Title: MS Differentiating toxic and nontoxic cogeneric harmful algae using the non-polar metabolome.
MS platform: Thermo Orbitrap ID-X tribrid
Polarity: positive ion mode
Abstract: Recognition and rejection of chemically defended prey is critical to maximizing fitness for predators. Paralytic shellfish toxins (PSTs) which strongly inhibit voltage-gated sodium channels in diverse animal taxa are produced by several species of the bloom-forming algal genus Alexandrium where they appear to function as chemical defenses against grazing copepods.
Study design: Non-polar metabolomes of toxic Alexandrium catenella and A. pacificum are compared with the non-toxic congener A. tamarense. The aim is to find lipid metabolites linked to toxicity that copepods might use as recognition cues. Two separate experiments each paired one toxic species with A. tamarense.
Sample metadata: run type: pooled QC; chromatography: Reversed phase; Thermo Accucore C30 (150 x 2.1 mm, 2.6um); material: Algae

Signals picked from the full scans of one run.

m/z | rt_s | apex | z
1688.494 | 534 | 3.7e6 | 1
173.448 | 534 | 1.0e6 | -
1097.951 | 534 | 1.0e6 | -
893.836 | 534 | 8.1e5 | -
871.716 | 534 | 6.3e5 | -
879.821 | 535 | 2.4e6 | 1
962.854 | 535 | 8.4e5 | -
1662.478 | 535 | 7.9e5 | 1
886.822 | 536 | 3.3e6 | 1
908.864 | 536 | 2.6e6 | 1
923.729 | 536 | 9.3e5 | 1
963.857 | 536 | 8.7e5 | -
1497.355 | 536 | 6.4e5 | 1
956.900 | 536 | 5.9e5 | 1
1026.849 | 536 | 1.6e6 | 1
1096.947 | 536 | 9.7e5 | -
1006.916 | 536 | 7.8e5 | -
1069.920 | 536 | 6.0e5 | -
1191.026 | 536 | 6.0e5 | -
829.726 | 537 | 1.4e6 | 1
910.822 | 537 | 9.3e5 | 1
1311.172 | 537 | 6.5e5 | -
664.603 | 537 | 6.2e5 | 1
1120.948 | 537 | 4.3e6 | 1
1002.849 | 537 | 1.7e6 | 1
978.864 | 538 | 1.1e6 | 1
926.817 | 538 | 4.1e6 | 1
1125.903 | 538 | 1.2e6 | 1
1177.926 | 538 | 5.7e5 | -
922.786 | 539 | 1.1e6 | 1
848.771 | 539 | 1.0e6 | 1
822.755 | 539 | 1.0e6 | 1
896.770 | 539 | 6.2e5 | -
894.755 | 539 | 5.5e5 | -
1175.919 | 540 | 1.7e6 | 1
804.781 | 540 | 1.4e6 | 1
1241.042 | 540 | 6.6e5 | 1
1020.917 | 540 | 6.0e5 | 1
874.859 | 540 | 8.0e5 | 1
888.874 | 540 | 6.7e5 | 1
